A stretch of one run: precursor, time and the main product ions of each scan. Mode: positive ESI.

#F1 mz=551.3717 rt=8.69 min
551.3655; 100
298.3459; 23
243.9389; 9
282.2784; 7
243.9229; 6
106.9505; 6
299.2868; 6
184.8937; 5
135.1042; 5
169.0551; 5
345.2348; 5
186.1022; 5
200.9591; 5
286.8990; 5
90.9778; 5
215.0674; 5
337.1114; 5
346.8077; 5
421.9770; 5
548.4301; 5
313.1984; 4
387.2313; 4
531.3519; 4
216.9195; 4

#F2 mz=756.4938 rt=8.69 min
756.4947; 100
337.1027; 18
754.0174; 18
754.5151; 10
733.4882; 7
87.0446; 7
754.1804; 6
226.9510; 4
338.1110; 4
754.8508; 3
90.9763; 3
184.8914; 2
229.1372; 2
681.4778; 2
158.9626; 2
690.6014; 2
734.4865; 2
117.0880; 1
200.1219; 1
441.3151; 1
488.8584; 1
81.0314; 1
284.8176; 1
733.9771; 1
288.1869; 1
540.7183; 1
612.9594; 1
727.9823; 1
753.0146; 1
216.9218; 1
272.9552; 1
345.2310; 1
545.5280; 1
691.4479; 1

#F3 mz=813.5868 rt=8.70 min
117.0921; 100
813.5879; 89
226.9500; 67
244.1640; 40
737.4938; 38
505.3425; 38
795.5389; 31
389.2802; 28
331.2026; 26
808.7914; 25
811.5577; 25
727.4612; 25
497.8473; 24
812.0654; 23
184.8916; 22
496.3322; 21
641.9380; 21
780.4518; 21
788.2080; 21
805.5895; 20
273.1719; 19
447.8997; 19
487.3319; 19
545.3649; 19
409.2660; 18
621.3959; 18
795.5882; 18
218.9177; 18

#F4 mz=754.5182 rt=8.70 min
337.1030; 100
734.0054; 75
733.4871; 70
754.5158; 66
87.0430; 46
226.9559; 32
751.5175; 23
346.7849; 21
184.8879; 20
734.4927; 20
752.0316; 20
258.1668; 18
414.7682; 17
649.4298; 17
355.2464; 16
752.5024; 16
229.1459; 16
430.9714; 14
616.9408; 14
443.7812; 14
362.9224; 13
203.1234; 13
293.1964; 13
218.9182; 13
226.8734; 13
299.1479; 13
338.1085; 13
510.2637; 12
747.4802; 12
365.1400; 12
432.3369; 12
565.3885; 12
705.4517; 12

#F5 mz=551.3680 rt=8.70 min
551.3723; 100
298.3503; 12
549.3474; 10
81.0315; 8
216.9180; 7
226.9556; 7
215.1179; 5
433.3598; 5
549.3035; 5
283.0490; 5
299.3482; 5
530.3541; 5
415.2488; 5
439.6515; 5
117.0898; 4
170.0884; 4
521.6400; 4
337.1125; 4
467.3216; 4
543.3706; 4
282.2738; 4
298.3152; 4
133.1013; 4
271.1579; 4
87.0329; 3
244.8521; 3
291.2137; 3
311.3017; 3
511.2755; 3

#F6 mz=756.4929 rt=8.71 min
756.4942; 100
754.5189; 13
754.0149; 12
733.4866; 7
337.1046; 7
87.0449; 5
226.9520; 3
733.9801; 2
158.9640; 2
727.4681; 2
338.1093; 2
734.4891; 1
754.2033; 1
203.1280; 1
229.1397; 1
690.5884; 1
704.4731; 1
753.4985; 1
200.1209; 1
754.4035; 1
754.8584; 1
88.0504; 1
704.9875; 1
723.0089; 1
753.3062; 1
443.7919; 1
624.8423; 1
647.3966; 1
681.4684; 1
675.4410; 1
754.9452; 1
317.2123; 1
752.5610; 1
422.8772; 1
466.2769; 1

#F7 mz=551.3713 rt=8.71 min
551.3666; 100
90.9793; 10
299.3530; 7
186.1237; 5
252.8784; 5
501.3201; 5
546.0414; 5
187.1274; 5
273.1946; 5
228.8201; 4
226.9581; 4
516.2849; 4
468.3781; 4
77.0600; 4
157.1274; 4
274.1884; 4
359.8559; 4
389.2778; 4
546.6608; 4

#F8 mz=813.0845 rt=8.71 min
813.0892; 100
117.0926; 66
226.9507; 50
244.1657; 40
158.9669; 32
371.2429; 31
175.1310; 22
467.8185; 22
794.5342; 21
331.1984; 21
806.5942; 20
360.2577; 19
390.2515; 19
563.3802; 18
719.4958; 16
216.1557; 16
795.5618; 15
387.2450; 15
389.2506; 14
505.3266; 14
603.4099; 14
496.8452; 14
744.8440; 14
796.5439; 14

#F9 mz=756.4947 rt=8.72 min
756.4946; 100
754.0166; 12
754.5165; 9
337.1045; 6
87.0449; 5
733.4952; 3
734.0016; 2
734.4938; 2
184.8887; 2
226.9536; 2
754.1805; 1
338.1096; 1
420.8834; 1
200.1180; 1
316.2022; 1
704.4731; 1
287.1762; 1
710.4793; 1
573.3581; 1
733.4509; 1
754.8650; 1
671.0439; 1
710.9806; 1
146.1108; 1
681.4632; 1
691.7599; 1
258.1656; 1
365.1365; 1
145.0831; 1
556.7635; 1
619.5329; 1

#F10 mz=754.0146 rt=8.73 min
754.0203; 100
87.0440; 88
733.4979; 62
337.1066; 59
733.9880; 41
226.9491; 33
734.4926; 31
399.2386; 21
287.1869; 20
437.1942; 16
751.5105; 16
229.1420; 16
704.4758; 16
203.1353; 14
261.1622; 14
313.1947; 14
750.5005; 14
752.0347; 14
752.0822; 14
735.0006; 13
184.0741; 12
174.9949; 11
749.1864; 11
675.4396; 11
750.5820; 11
556.3123; 10
198.0721; 10
745.5364; 10

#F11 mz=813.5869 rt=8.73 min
813.5862; 100
175.1326; 49
447.2887; 32
117.0886; 29
233.1774; 26
679.4583; 24
273.1892; 22
737.4883; 22
87.0427; 22
184.8911; 22
226.9472; 20
809.5397; 18
302.2074; 17
621.4092; 17
805.7358; 17
583.3986; 17
677.4639; 17
807.3612; 17
81.0313; 16
320.8615; 16
430.9167; 16
213.1083; 16
215.1424; 16
804.5765; 16
506.3353; 16
678.4541; 15
811.6260; 15

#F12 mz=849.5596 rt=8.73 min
815.5613; 100
816.0626; 93
816.5740; 49
817.0674; 25
226.9531; 25
822.9136; 12
849.5599; 10
526.2758; 10
822.8877; 10
846.5895; 9
158.9607; 8
814.5626; 8
823.5630; 8
556.7907; 8
285.9447; 8
218.9197; 7
815.0425; 7
815.6329; 7
827.5590; 7
807.5573; 6
242.9384; 6
823.2495; 6
847.6478; 6
585.4004; 6
756.9848; 6
769.3005; 6
816.4827; 6
846.3137; 6
846.0239; 6
666.6137; 5
228.1314; 5
284.8263; 5
287.1476; 5
413.7992; 5
634.9102; 5
265.9612; 5

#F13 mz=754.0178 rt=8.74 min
754.0196; 100
87.0444; 44
733.4949; 33
337.1037; 28
734.0038; 25
704.9752; 12
287.1844; 11
734.4992; 10
751.5308; 10
727.9910; 8
752.0334; 7
750.5300; 7
734.9783; 7
365.1388; 7
388.8497; 7
750.4636; 7
591.3824; 7
704.4899; 7
751.0240; 6
707.4603; 6
710.9669; 6
750.8237; 6
437.1418; 6
184.8955; 6
345.2313; 6
690.5983; 6
751.4600; 6
338.1114; 6
420.8698; 5
145.0852; 5
420.2075; 5
710.4778; 5

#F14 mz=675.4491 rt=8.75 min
675.4475; 100
365.1368; 25
337.1042; 25
200.9559; 21
673.4719; 13
672.9708; 12
226.9529; 11
336.9384; 10
482.7649; 9
337.8670; 9
215.1699; 8
346.7885; 8
380.2714; 8
631.4167; 8
654.9309; 8
612.3915; 8
672.7707; 8
216.1621; 7
537.4821; 7
123.1207; 7
420.8104; 7
235.1652; 6
652.4385; 6
163.0006; 6
177.1171; 6
252.8787; 6
230.9720; 6
394.8619; 6
313.0359; 6
491.1611; 6
502.8119; 6
531.1935; 6
573.3523; 6
90.9773; 5
158.1290; 5
281.1620; 5

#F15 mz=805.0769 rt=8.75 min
117.0906; 100
233.1741; 83
215.1451; 74
226.9523; 58
244.1642; 58
175.1324; 54
186.1197; 32
621.4221; 30
447.3003; 28
801.0446; 27
360.2480; 26
99.0801; 26
302.2093; 24
802.2042; 22
802.5244; 22
158.9623; 21
101.0990; 19
801.5259; 18
801.5729; 17
331.2296; 16
273.1871; 16
803.5196; 16
115.0765; 15
505.3286; 15
763.5046; 15
302.7095; 15
184.8853; 14
427.2531; 13
291.2155; 13
498.8911; 13
476.3307; 13
157.1253; 12
349.2693; 12
745.8479; 11
200.9518; 11
291.1789; 11

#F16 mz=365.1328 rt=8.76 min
365.1359; 100
90.9781; 11
158.9646; 8
226.9503; 8
184.8913; 7
363.2430; 5
243.1080; 3
161.0038; 2
363.1703; 2
159.9739; 2
230.9856; 2
252.8736; 1
202.8937; 1
362.2296; 1
163.0767; 1
294.9455; 1
250.8817; 1
199.0921; 1
320.8548; 1

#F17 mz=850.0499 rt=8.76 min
816.0654; 100
815.5601; 77
816.5675; 30
817.0544; 22
226.9500; 11
814.5712; 9
823.5609; 8
815.0526; 8
243.9330; 8
817.5805; 8
158.9615; 6
90.9785; 6
846.6029; 6
184.8863; 6
370.8611; 6
792.0380; 6
815.9989; 6
294.8644; 5
347.7710; 5
578.7455; 5
848.4745; 5
807.5364; 5
242.8497; 5
227.9538; 5
342.8578; 5
362.9197; 5
310.3121; 4
312.9951; 4
848.3181; 4
657.0715; 4
719.5215; 4
312.0426; 4
425.2837; 4
186.9935; 4
537.3821; 4
801.4442; 4

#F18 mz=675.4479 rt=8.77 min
675.4500; 100
673.4711; 14
672.9786; 10
365.1396; 10
337.1060; 7
184.8876; 5
226.9536; 4
157.1217; 4
336.9369; 3
631.4171; 3
652.4423; 3
108.9897; 3
468.9857; 3
640.9099; 3
672.4543; 2
362.9279; 2
673.5270; 2
536.9318; 2
657.5486; 2
641.4376; 2
322.2153; 2
247.8308; 2
268.1794; 2
351.2451; 2
411.3492; 2
640.9670; 2
153.1212; 2
235.1530; 2
239.1597; 2
311.1764; 2
553.8583; 2
287.6943; 2
489.4398; 2
614.5399; 2

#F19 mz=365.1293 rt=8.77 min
226.9518; 100
90.9761; 71
184.8899; 62
158.9651; 57
363.2418; 19
252.8710; 16
240.7943; 16
362.2562; 13
363.1869; 13
245.1059; 12
91.9818; 9
129.9867; 9
202.9997; 8
149.1356; 8
162.0234; 7
184.8568; 7
283.0892; 6

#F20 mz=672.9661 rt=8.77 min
669.9391; 100
669.4282; 47
670.4548; 42
226.9516; 35
652.9534; 32
672.9645; 27
670.9605; 25
249.0884; 17
200.9523; 16
652.4498; 16
669.8854; 16
647.4238; 14
157.1189; 14
140.0693; 12
81.0306; 12
151.1098; 12
235.1587; 11
646.9243; 11
496.3235; 10
541.8922; 10
640.3925; 10
262.2526; 10
616.4800; 10
669.3141; 10
640.8943; 10
358.6825; 9
623.9217; 9
671.4268; 9
322.2707; 9
437.8835; 9
534.8624; 9
554.3690; 9
671.1034; 9
670.6096; 9

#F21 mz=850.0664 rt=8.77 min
815.5577; 100
816.0673; 74
816.5657; 36
817.0698; 21
815.0536; 16
158.9641; 14
226.9568; 14
850.0741; 13
184.8878; 11
814.5345; 10
284.8074; 10
282.2782; 9
734.7410; 9
816.4948; 9
378.8188; 8
87.0438; 8
205.0467; 8
320.8552; 8
362.9333; 7
430.9124; 7
676.0046; 7
360.2584; 7
684.6469; 7
563.3899; 6
823.2515; 6
331.2368; 6
380.9626; 6
472.8266; 6
660.7111; 6
498.8701; 6
807.9973; 6
162.9089; 6
477.8409; 6
354.8478; 5
412.8798; 5
774.3782; 5

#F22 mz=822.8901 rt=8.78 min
820.5677; 100
821.0472; 96
583.8973; 85
158.9634; 74
756.5124; 68
820.9214; 61
331.2026; 58
438.7797; 52
679.4613; 51
563.3884; 50
805.4592; 50
350.9008; 44
422.7552; 44
457.8265; 40
819.6183; 39
140.0744; 37
325.8455; 37
362.9326; 37
342.8719; 35
619.4124; 34
768.5568; 34
243.9382; 33
352.8070; 33
363.9227; 33
115.0640; 31
412.8540; 31
467.7975; 31
803.6771; 31
805.2235; 31
527.8680; 31
583.3901; 31
216.0997; 30
537.5573; 30
553.3737; 30
729.5109; 30
812.2254; 30

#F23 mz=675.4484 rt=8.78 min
675.4496; 100
365.1357; 14
337.1063; 8
672.9797; 8
673.4789; 6
175.1364; 3
157.1199; 3
200.9514; 3
365.0967; 2
99.0799; 2
158.9644; 2
652.4263; 2
672.4629; 2
203.1267; 2
404.9154; 2
293.2123; 2
235.1523; 2
226.9514; 2
87.0417; 2
458.9677; 2
351.1706; 2
668.0492; 2
609.0692; 2
310.9358; 1
542.6130; 1
202.8846; 1
380.2787; 1
534.9468; 1
631.3920; 1
641.4124; 1
244.1590; 1
182.8925; 1

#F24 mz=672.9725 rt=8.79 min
669.4485; 100
669.9343; 83
670.9645; 62
672.9627; 42
670.4331; 29
206.1387; 27
157.1210; 25
226.9557; 25
200.9565; 21
670.8362; 17
234.8408; 17
216.9186; 16
366.1375; 15
652.4323; 15
377.1959; 14
491.1284; 14
668.7546; 14
337.1110; 13
362.9207; 13
423.1703; 13
618.9160; 13
647.4359; 13
655.0690; 13
671.0530; 13
396.7480; 12
670.9121; 12
284.8125; 12
322.2214; 12
573.3582; 12
641.4161; 12
252.8712; 12
336.9345; 12
532.3086; 12
617.4136; 12
671.3400; 12
283.0891; 11

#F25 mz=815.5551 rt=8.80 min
815.5607; 100
813.5851; 6
813.0835; 5
117.0909; 2
175.1328; 1
99.0791; 1
226.9536; 1
244.1610; 1
812.0665; 1
467.3222; 1
737.4984; 1
735.4668; 1
447.2955; 1
812.5886; 1
158.9585; 1
807.7690; 1
813.4905; 1
331.2263; 1
796.5343; 1
505.3361; 1
621.4185; 1
813.9862; 1
360.2537; 1
793.5245; 1
805.0741; 1
302.2078; 1
441.3210; 1
561.3623; 1
563.3655; 1
235.1603; 1
811.9769; 1
206.1401; 1
331.7343; 1
795.5466; 1

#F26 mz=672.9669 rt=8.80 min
669.9310; 100
669.4307; 56
670.4443; 40
184.8905; 17
672.9653; 17
641.4178; 16
631.3970; 15
426.2707; 14
670.9548; 14
646.4135; 12
539.8569; 12
337.0977; 11
313.2165; 11
670.9868; 11
652.4467; 11
658.5793; 10
177.0106; 10
649.7910; 10
177.1196; 10
81.1172; 9
264.9238; 9
352.7957; 9
371.2418; 9
602.9015; 9
641.8955; 9
670.7818; 9
417.2496; 9
467.3219; 9
669.5092; 9
503.3258; 8
652.9373; 8
99.0767; 8
432.4395; 8
265.9585; 8
620.3913; 8
669.5791; 8

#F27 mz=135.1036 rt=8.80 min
135.1051; 100
121.0896; 11

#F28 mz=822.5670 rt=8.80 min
822.5692; 100
226.9499; 9
820.9174; 7
787.0627; 5
820.5913; 5
685.4305; 5
612.4138; 4
515.8936; 4
306.8779; 4
785.4996; 4
762.5004; 3
447.2935; 3
401.3038; 3
679.4756; 3
819.5927; 3
90.9786; 3
184.8885; 3
466.2949; 3
474.3234; 3
679.5045; 3
818.0211; 3
820.7464; 3
606.0823; 3
273.0976; 3
447.7171; 3
731.9926; 3
148.9879; 3
342.2179; 3
438.7696; 3
604.8790; 3
629.6501; 3
749.5230; 3
438.2939; 2
764.5181; 2
362.9264; 2
615.0659; 2

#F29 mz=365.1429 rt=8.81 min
226.9530; 100
90.9761; 88
158.9621; 56
363.2223; 25
184.8866; 20
340.7864; 14
363.2993; 12
335.1855; 9
325.0544; 9
184.9761; 8
363.1691; 8
239.0326; 8
362.9705; 8

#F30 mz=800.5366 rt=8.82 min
800.5387; 100
226.9498; 32
117.0938; 14
498.9042; 14
745.1827; 12
184.8875; 12
215.1407; 12
388.8485; 11
745.8452; 11
81.0318; 11
186.1194; 10
354.9045; 10
429.2822; 10
320.8450; 10
795.5721; 9
797.5564; 9
735.4835; 9
310.7698; 8
132.9859; 8
175.1370; 8
447.2865; 8
337.0789; 7
726.4436; 7
748.5235; 7
777.9979; 7
185.8890; 7
227.9532; 7
273.1863; 7
754.8856; 7
796.5406; 7
563.3601; 7
744.7794; 7
362.9332; 6
598.8731; 6
754.5121; 6
200.9526; 6

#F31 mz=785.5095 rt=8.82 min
785.5163; 100
783.5434; 15
226.9477; 13
763.8636; 13
783.0377; 12
762.4946; 12
733.9919; 11
87.0453; 10
781.5618; 8
763.0130; 7
782.5324; 7
184.8891; 7
158.9624; 7
764.2107; 6
739.5004; 6
216.9199; 5
185.8935; 5
764.8495; 5
452.8395; 5
489.8826; 5
763.5218; 5
90.9738; 4
117.0977; 4
359.2027; 4
582.7831; 4
775.5535; 4
490.2980; 4
503.3096; 4
255.0357; 4
369.8739; 4
780.8712; 4
783.1113; 4
229.1430; 4
782.2023; 4
357.1797; 4
746.9871; 4

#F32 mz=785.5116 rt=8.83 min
785.5151; 100
783.5421; 18
783.0402; 16
763.8380; 7
764.5325; 7
763.5035; 6
783.2319; 6
764.1980; 6
87.0433; 6
226.9497; 4
762.5296; 4
756.4810; 4
365.1331; 4
115.0747; 4
184.8869; 4
200.1219; 4
320.8618; 3
782.8344; 3
337.1061; 3
400.2262; 3
302.8482; 3
258.1636; 3
690.0090; 2
742.6883; 2
371.2440; 2
473.8243; 2
783.7838; 2
498.2402; 2
503.3112; 2
525.9575; 2
720.9539; 2
164.1605; 2
783.8495; 2
345.7615; 2
764.8276; 2
447.9183; 2

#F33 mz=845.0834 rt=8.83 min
845.0766; 100
365.1364; 43
841.5820; 41
226.9514; 30
841.9129; 27
843.5755; 25
842.2463; 20
822.9055; 18
840.8913; 15
841.2488; 14
816.0608; 13
842.5730; 13
366.1365; 13
822.2314; 12
823.2460; 12
158.9649; 11
822.5842; 11
117.0868; 9
815.0483; 8
540.8787; 8
81.0327; 8
362.9221; 8
821.5577; 8
216.9241; 7
829.0459; 7
369.8550; 6
814.5463; 6
514.7080; 6
822.2905; 6
348.0418; 5
822.4245; 5
408.2468; 5
734.6682; 5
292.2276; 5
843.1180; 5
308.1770; 5

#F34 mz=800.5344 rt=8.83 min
800.5379; 100
226.9512; 55
158.9657; 21
331.2065; 13
362.9232; 13
430.9075; 13
252.8709; 12
796.5355; 11
184.8900; 10
677.4479; 10
447.2866; 10
498.8980; 10
230.9846; 10
778.5279; 9
284.8119; 9
117.0887; 8
794.5225; 8
796.9668; 8
417.2459; 8
505.3955; 8
798.0696; 8
524.8313; 8
77.0465; 8
346.7824; 7
369.2505; 7
797.5118; 7
197.0969; 7
742.4274; 7
310.9323; 7
446.7070; 7
505.3325; 7
591.3813; 7
597.0399; 7
718.9677; 7
215.1447; 6
472.8784; 6

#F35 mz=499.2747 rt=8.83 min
226.9492; 100
158.9648; 47
90.9756; 32
184.8886; 25
362.9311; 20
499.2792; 19
252.8723; 19
496.3332; 13
320.8647; 11
497.3814; 11
335.0555; 8
434.1255; 8
226.9240; 8
188.9508; 7
345.2219; 7
357.1700; 7
430.9122; 7
129.9895; 7
226.9033; 7
299.1172; 7
108.9857; 6
230.9794; 6
364.9310; 6
107.9661; 6
217.0574; 6
318.8743; 6
353.1452; 6
365.1218; 6
329.1425; 6
231.0581; 5
363.9406; 5
294.9345; 5
414.9128; 5
159.1602; 5
159.9680; 5
363.1938; 5

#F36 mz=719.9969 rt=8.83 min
719.9955; 100
320.8687; 18
87.0425; 12
252.8770; 12
667.7991; 12
577.5015; 12
175.1260; 11
718.0239; 10
717.0013; 10
717.5162; 10
226.9534; 10
241.1436; 9
264.1683; 9
705.6102; 9
718.4885; 9
215.1460; 9
158.9700; 8
252.8487; 8
648.5819; 8
83.0835; 8
200.1164; 8
299.2374; 7
133.9843; 7
135.0015; 7
227.9671; 7
287.1962; 7
429.0346; 7
553.3638; 7
169.0635; 6
622.0386; 6
640.9435; 6
465.8796; 6
472.8469; 6
455.9307; 6

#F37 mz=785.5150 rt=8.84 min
785.5157; 100
783.0429; 10
783.5354; 5
762.5221; 5
763.0085; 4
763.5151; 3
764.5243; 3
87.0433; 3
226.9477; 3
756.5031; 2
763.8503; 2
783.8650; 2
764.1911; 2
734.0086; 2
233.1723; 2
203.1253; 2
783.9777; 2
372.2425; 1
473.8065; 1
258.1603; 1
783.1901; 1
252.8790; 1
739.5131; 1
590.3580; 1
783.4146; 1
758.0119; 1
152.0717; 1
310.8347; 1
379.9111; 1
733.4872; 1
390.2616; 1
602.7983; 1
783.6160; 1
596.8616; 1
764.0336; 1

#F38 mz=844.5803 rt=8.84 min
844.5847; 100
841.5727; 14
841.9090; 12
841.2267; 10
365.1354; 8
842.5966; 8
822.5619; 7
842.1138; 6
840.9041; 6
226.9493; 6
822.8968; 6
842.2496; 5
822.2349; 5
186.1235; 5
823.2559; 4
815.5551; 4
823.5944; 4
816.0522; 3
346.7914; 3
840.2499; 3
815.5151; 3
90.9765; 3
621.0947; 2
829.2085; 2
233.1786; 2
821.4467; 2
821.5591; 2
822.7521; 2
158.9625; 2
203.0045; 2
273.1732; 2
366.1383; 2
487.3419; 2
362.9349; 2
744.7285; 2
820.5757; 2

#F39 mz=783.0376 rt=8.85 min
783.0422; 100
763.0120; 71
762.5114; 64
87.0427; 56
779.5161; 31
764.1875; 25
778.9989; 22
764.5272; 21
763.8511; 19
740.0174; 19
81.0307; 18
184.8906; 17
780.5626; 17
203.1262; 15
226.9539; 15
718.4918; 15
710.9800; 14
705.9724; 14
769.0193; 14
270.1561; 13
739.5057; 13
763.5088; 13
780.4855; 13
764.0251; 13
117.0947; 12
340.9719; 12
353.2289; 12
347.1042; 11
402.8613; 11
762.9044; 11
287.1895; 10
516.3291; 10
388.8459; 10
508.9355; 10
546.7562; 10
575.3485; 10

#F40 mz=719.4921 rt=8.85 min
719.4919; 100
226.9473; 15
158.9631; 12
184.8885; 8
717.4424; 7
577.5197; 5
699.0135; 5
716.8620; 5
322.2173; 5
650.2357; 5
200.9596; 4
235.1310; 4
294.8752; 4
412.8758; 4
624.6812; 4
218.9220; 4
684.3680; 4
377.2447; 4
717.0148; 4
421.8949; 4
252.8744; 4
352.8865; 4
698.5059; 4
716.5485; 4
206.1401; 3
283.2580; 3
626.7145; 3
342.7729; 3
427.2086; 3
548.8266; 3
662.4590; 3
244.8504; 3
264.1912; 3
418.9464; 3
440.2115; 3
475.3033; 3

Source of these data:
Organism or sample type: Homo sapiens
MS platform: maXis
Sample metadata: material: feces
Study: Danone fermentation study
Keywords: fecal, fermentation, fermented foods
Accession: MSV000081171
